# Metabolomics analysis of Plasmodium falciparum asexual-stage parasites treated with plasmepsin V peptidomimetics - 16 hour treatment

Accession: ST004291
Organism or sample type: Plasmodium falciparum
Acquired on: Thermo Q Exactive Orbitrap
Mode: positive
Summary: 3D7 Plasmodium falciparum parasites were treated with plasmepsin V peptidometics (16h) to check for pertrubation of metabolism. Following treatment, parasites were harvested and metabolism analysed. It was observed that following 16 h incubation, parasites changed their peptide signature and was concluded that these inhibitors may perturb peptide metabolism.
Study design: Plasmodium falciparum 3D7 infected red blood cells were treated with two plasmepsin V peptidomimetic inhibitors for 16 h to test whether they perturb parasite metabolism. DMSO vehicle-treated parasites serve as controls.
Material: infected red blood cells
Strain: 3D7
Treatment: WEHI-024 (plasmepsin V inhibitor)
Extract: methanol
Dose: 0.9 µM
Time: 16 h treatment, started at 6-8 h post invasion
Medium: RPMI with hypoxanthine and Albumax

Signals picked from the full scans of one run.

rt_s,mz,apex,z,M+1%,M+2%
466,318.899,1.2e6,-,-,-
467,358.918,4.9e5,-,-,-
467,464.882,4.8e5,-,-,-
468,234.917,2.9e6,-,-,-
468,296.918,1.2e6,-,-,-
468,716.828,4.4e5,-,-,-
468,800.810,4.0e5,-,-,-
469,168.946,3.0e6,-,-,-
469,340.881,1.2e6,1,6,-
470,274.910,1.7e6,-,-,-
470,380.874,7.5e5,-,-,-
472,170.081,7.2e6,1,9,-
477,380.900,8.0e5,1,7,-
477,632.846,4.8e5,-,-,-
478,446.845,6.2e5,-,-,-
490,232.154,1.1e6,1,12,-
491,263.139,4.2e5,1,20,-
496,247.144,1.4e7,1,16,-
496,188.070,9.6e5,1,12,-
507,252.928,5.5e5,-,-,-
510,220.118,1.0e6,1,12,-
542,345.086,5.4e5,1,23,-
545,218.138,6.9e6,1,11,1
546,136.062,5.0e5,1,9,-
555,241.154,4.4e6,1,12,1
562,130.159,1.1e6,-,-,-
563,229.154,3.1e6,1,11,1
577,149.023,4.5e5,-,-,-
577,188.068,4.0e5,-,-,-
583,417.197,5.5e5,1,26,-
584,120.081,9.8e5,1,12,-
585,166.086,7.2e6,1,10,-
585,224.128,6.9e5,1,14,-
591,159.027,1.8e7,1,6,-
591,262.164,2.1e6,-,-,-
591,182.103,1.5e6,1,5,-
591,302.124,1.4e6,1,17,-
591,276.101,8.6e5,-,-,-
592,137.046,1.4e8,1,6,-
592,295.066,1.2e7,1,11,-
592,273.084,3.8e6,1,11,-
592,138.043,2.0e6,-,-,-
592,202.991,7.9e5,-,-,-
592,154.072,7.9e5,-,-,-
593,181.009,1.2e6,-,-,-
593,137.026,7.6e5,-,-,-
594,119.035,7.1e5,-,-,-
595,375.144,1.8e6,1,19,-
595,137.037,6.9e5,-,-,-
595,137.060,6.3e5,-,-,-
596,397.126,2.8e6,-,-,-
596,137.057,1.1e6,-,-,-
596,137.066,7.9e5,-,-,-
600,398.129,5.3e5,-,-,-
602,239.057,9.7e5,-,-,-
608,144.102,5.2e6,-,-,-
608,239.125,9.3e5,-,-,-
608,239.008,5.0e5,-,-,-
609,86.096,5.1e5,-,-,-
611,130.050,3.2e6,1,5,-
611,234.077,2.5e6,-,-,-
611,616.175,1.0e6,1,43,-
611,214.090,7.8e5,-,-,-
612,145.105,4.3e5,-,-,-
617,154.084,8.1e5,-,-,-
619,204.123,4.7e7,1,10,1
619,132.102,1.2e7,1,7,-
619,239.063,1.7e6,-,-,-
619,239.153,9.3e5,-,-,-
619,440.250,5.9e5,1,20,-
620,86.096,1.0e6,-,-,-
621,370.200,1.1e7,-,-,-
621,239.004,7.4e5,-,-,-
622,389.033,7.8e5,-,-,-
622,472.175,6.4e5,-,-,-
622,171.113,4.5e5,-,-,-
622,272.106,4.4e5,-,-,-
622,88.075,4.3e5,-,-,-
623,261.059,5.0e5,-,-,-
624,372.197,5.8e5,-,-,-
625,283.069,7.0e6,-,-,-
625,371.203,2.1e6,-,-,-
625,323.062,1.9e6,-,-,-
626,239.202,1.2e6,-,-,-
627,261.087,5.5e7,1,9,-
627,543.150,2.4e6,1,29,17
627,88.075,5.8e5,-,-,-
627,673.191,4.8e5,-,-,-
627,465.273,4.5e5,-,-,-
628,239.131,3.4e6,-,-,-
628,186.112,7.7e5,-,-,-
628,856.331,6.0e5,-,-,-
628,285.065,4.6e5,-,-,-
628,239.096,9.2e6,-,-,-
628,501.183,5.2e6,-,-,-
628,239.145,3.0e6,-,-,-
628,803.229,2.3e6,1,45,11
628,239.057,2.2e6,-,-,-
628,477.132,1.1e6,-,-,-
628,1063.312,1.1e6,-,-,-
628,662.199,8.1e5,-,-,-
628,284.073,6.7e5,-,-,-
628,510.679,6.4e5,2,58,-
628,477.317,5.6e5,-,-,-
629,521.168,5.0e6,1,23,-
629,239.085,3.9e6,-,-,-
629,782.249,1.4e6,-,-,-
629,607.245,1.1e6,2,46,-
629,651.207,7.4e5,-,-,-
629,759.766,7.3e5,-,-,-
629,953.397,5.3e5,-,-,-
630,629.225,1.7e6,2,57,-
630,748.775,8.5e5,2,88,-
630,770.256,6.5e5,2,85,-
631,239.105,5.9e8,1,8,4
631,477.204,1.7e8,1,20,10
631,499.186,5.1e7,1,24,-
631,737.284,2.7e7,1,33,18
631,715.302,6.2e6,1,33,20
631,759.265,4.1e6,1,29,20
631,618.235,3.7e6,2,55,-
631,450.193,2.6e6,1,24,-
631,284.163,2.5e6,-,-,-
631,502.186,1.2e6,1,16,-
631,510.177,1.1e6,1,35,-
631,532.159,7.3e5,-,-,-
631,152.037,7.1e5,-,-,-
631,997.361,7.0e5,1,35,-
631,119.300,5.6e5,-,-,-
632,975.382,6.0e6,1,43,31
632,737.785,2.5e6,1,53,-
632,99.092,1.5e6,-,-,-
632,640.216,9.0e5,2,66,-
632,499.688,8.0e5,-,-,-
632,781.748,5.1e5,-,-,-
633,748.273,1.7e6,1,43,-
633,1019.345,4.6e5,-,-,-
634,239.095,7.9e6,-,-,-
634,781.247,3.8e6,-,-,-
634,740.284,1.4e6,1,36,-
634,1041.325,5.5e5,-,-,-
635,783.244,7.2e5,-,-,-
635,523.165,6.1e5,-,-,-
635,627.131,5.9e5,-,-,-
635,1064.310,5.1e5,-,-,-
635,702.495,4.0e5,-,-,-
636,792.237,5.5e5,-,-,-
637,263.082,2.4e6,-,-,-
637,239.065,2.2e6,-,-,-
637,239.052,7.3e5,-,-,-
637,277.062,4.5e5,-,-,-
637,88.076,4.5e5,-,-,-
638,248.149,9.0e5,-,-,-
638,342.168,4.3e5,-,-,-
639,356.185,4.7e5,-,-,-
641,162.076,6.3e5,-,-,-
643,234.077,2.6e6,1,9,-
643,154.084,1.2e6,-,-,-
643,239.152,6.6e5,-,-,-
643,351.751,5.4e5,-,-,-
646,118.086,7.1e7,1,5,-
647,128.953,1.6e6,-,-,-
647,168.946,4.7e5,-,-,-
649,86.096,2.1e6,1,6,-
649,118.095,6.0e5,-,-,-
649,617.178,4.4e5,-,-,-
650,132.102,1.9e7,1,7,-
652,616.175,9.9e5,-,-,-
652,118.069,4.7e5,-,-,-
672,150.058,1.4e7,1,7,5
672,188.128,4.3e6,1,10,1
672,133.032,1.7e6,1,5,4
672,104.053,5.0e5,-,-,-
676,188.071,8.1e5,-,-,-
679,205.097,2.5e6,1,18,-
683,187.108,2.8e6,-,-,-
690,217.118,2.0e6,1,10,1
696,198.124,5.7e6,1,9,-
697,234.917,5.7e5,-,-,-
707,244.079,2.7e6,-,-,-
707,189.123,6.3e5,1,12,-
707,160.097,5.5e5,-,-,-
713,186.076,5.0e5,-,-,-
714,130.086,3.0e6,1,7,-
717,204.087,1.9e6,1,9,-
718,213.098,2.1e6,1,10,-
720,222.097,9.3e5,-,-,-
721,176.128,7.6e5,-,-,-
724,203.139,2.3e6,1,10,-
725,118.086,7.8e6,1,5,1
726,241.154,1.2e6,-,-,-
730,172.133,4.1e6,1,9,-
739,278.116,5.7e5,1,15,-
739,327.158,5.1e5,1,16,-
739,138.052,4.3e5,-,-,-
740,116.070,4.6e7,1,6,-
742,194.117,6.4e5,1,19,-
744,229.154,1.2e6,1,11,-
750,262.128,3.2e6,1,15,2
751,344.090,1.4e6,1,18,-
